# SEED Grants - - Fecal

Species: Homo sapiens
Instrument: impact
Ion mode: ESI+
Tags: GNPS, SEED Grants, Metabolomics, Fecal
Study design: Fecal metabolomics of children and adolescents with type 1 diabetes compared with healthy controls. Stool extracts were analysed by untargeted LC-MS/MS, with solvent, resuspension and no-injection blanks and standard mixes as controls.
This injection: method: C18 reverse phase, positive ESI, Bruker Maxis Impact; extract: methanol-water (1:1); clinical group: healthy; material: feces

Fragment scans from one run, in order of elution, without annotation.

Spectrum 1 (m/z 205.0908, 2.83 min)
| m/z | rel. int. |
|---|---|
| 205.091 | 121 |
| 189.043 | 319 |
| 183.077 | 295 |
| 181.038 | 698 |
| 179.023 | 59 |
| 163.028 | 999 |
| 161.065 | 633 |
| 161.013 | 101 |
| 155.022 | 80 |
| 148.057 | 168 |
| 145.017 | 453 |
| 143.001 | 109 |
| 139.052 | 439 |
| 137.012 | 259 |
| 135.048 | 113 |
| 126.044 | 268 |
| 119.002 | 436 |
| 117.040 | 71 |
| 113.036 | 108 |
| 100.991 | 350 |
| 100.029 | 56 |
| 98.975 | 64 |

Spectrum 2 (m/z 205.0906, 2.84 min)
| m/z | rel. int. |
|---|---|
| 205.091 | 147 |
| 189.044 | 326 |
| 183.078 | 225 |
| 181.038 | 589 |
| 179.021 | 60 |
| 163.027 | 999 |
| 161.065 | 517 |
| 161.012 | 94 |
| 155.023 | 50 |
| 148.057 | 191 |
| 145.017 | 459 |
| 143.001 | 85 |
| 139.052 | 385 |
| 137.012 | 283 |
| 135.049 | 79 |
| 126.044 | 263 |
| 119.001 | 400 |
| 117.039 | 42 |
| 113.037 | 108 |
| 112.993 | 38 |
| 100.991 | 382 |
| 98.975 | 45 |

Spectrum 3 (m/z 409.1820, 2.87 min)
| m/z | rel. int. |
|---|---|
| 407.188 | 999 |
| 350.186 | 43 |
| 349.183 | 297 |

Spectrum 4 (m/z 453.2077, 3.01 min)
| m/z | rel. int. |
|---|---|
| 453.209 | 166 |
| 451.214 | 999 |
| 394.211 | 37 |
| 393.208 | 198 |

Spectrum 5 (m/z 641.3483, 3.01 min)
| m/z | rel. int. |
|---|---|
| 471.188 | 31 |
| 470.176 | 72 |
| 469.172 | 334 |
| 468.173 | 43 |
| 467.176 | 61 |
| 454.203 | 40 |
| 453.200 | 189 |
| 425.144 | 31 |
| 409.176 | 33 |
| 231.173 | 48 |
| 228.105 | 59 |
| 227.104 | 999 |
| 225.161 | 67 |
| 225.121 | 31 |
| 133.086 | 46 |

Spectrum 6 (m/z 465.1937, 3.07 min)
| m/z | rel. int. |
|---|---|
| 465.194 | 999 |
| 463.224 | 75 |
| 462.233 | 38 |
| 462.194 | 46 |
| 435.217 | 119 |
| 408.192 | 61 |
| 407.188 | 409 |
| 349.184 | 64 |
| 343.119 | 53 |
| 305.135 | 43 |
| 290.167 | 38 |
| 283.097 | 139 |
| 269.117 | 42 |
| 268.159 | 102 |
| 267.156 | 696 |
| 253.139 | 42 |
| 251.128 | 40 |
| 235.085 | 71 |
| 223.092 | 102 |
| 217.145 | 56 |
| 209.157 | 43 |
| 181.049 | 86 |

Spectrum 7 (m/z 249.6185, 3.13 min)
| m/z | rel. int. |
|---|---|
| 233.069 | 539 |
| 227.103 | 393 |
| 225.064 | 194 |
| 207.054 | 999 |
| 205.090 | 272 |
| 203.069 | 137 |
| 189.044 | 397 |
| 183.078 | 355 |
| 181.038 | 588 |
| 174.072 | 152 |
| 170.072 | 137 |
| 163.028 | 819 |
| 161.065 | 638 |
| 159.081 | 202 |
| 150.128 | 320 |
| 148.057 | 139 |
| 145.017 | 355 |
| 139.052 | 278 |
| 137.012 | 184 |
| 129.070 | 212 |
| 119.002 | 322 |
| 100.991 | 259 |

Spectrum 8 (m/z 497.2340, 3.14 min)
| m/z | rel. int. |
|---|---|
| 497.238 | 84 |
| 495.240 | 999 |
| 438.238 | 30 |
| 437.235 | 152 |

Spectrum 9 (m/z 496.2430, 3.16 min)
| m/z | rel. int. |
|---|---|
| 496.244 | 999 |
| 439.243 | 40 |
| 438.240 | 156 |
| 437.235 | 898 |
| 352.223 | 55 |
| 334.212 | 46 |
| 279.138 | 64 |
| 277.190 | 52 |
| 267.156 | 36 |
| 211.076 | 35 |
| 206.117 | 224 |
| 205.133 | 66 |
| 130.086 | 131 |

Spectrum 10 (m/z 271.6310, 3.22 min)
| m/z | rel. int. |
|---|---|
| 252.084 | 82 |
| 251.080 | 857 |
| 249.116 | 518 |
| 233.070 | 573 |
| 227.104 | 315 |
| 225.064 | 217 |
| 208.057 | 79 |
| 207.054 | 999 |
| 205.091 | 191 |
| 196.085 | 130 |
| 189.044 | 365 |
| 183.078 | 291 |
| 181.038 | 490 |
| 174.073 | 184 |
| 163.028 | 625 |
| 161.065 | 488 |
| 148.057 | 112 |
| 145.017 | 288 |
| 139.052 | 206 |
| 137.012 | 126 |
| 119.001 | 193 |
| 100.991 | 154 |

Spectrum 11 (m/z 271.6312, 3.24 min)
| m/z | rel. int. |
|---|---|
| 251.080 | 852 |
| 249.117 | 530 |
| 233.070 | 577 |
| 227.104 | 262 |
| 225.064 | 152 |
| 207.054 | 999 |
| 205.092 | 233 |
| 196.086 | 116 |
| 189.043 | 325 |
| 183.078 | 305 |
| 181.038 | 424 |
| 174.073 | 195 |
| 164.999 | 113 |
| 163.028 | 754 |
| 161.065 | 537 |
| 148.057 | 109 |
| 145.017 | 292 |
| 139.052 | 233 |
| 137.012 | 123 |
| 119.001 | 171 |
| 100.991 | 186 |
| 91.054 | 176 |

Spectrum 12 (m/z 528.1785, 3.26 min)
| m/z | rel. int. |
|---|---|
| 528.179 | 179 |
| 526.290 | 289 |
| 525.286 | 999 |
| 511.152 | 33 |
| 389.079 | 37 |
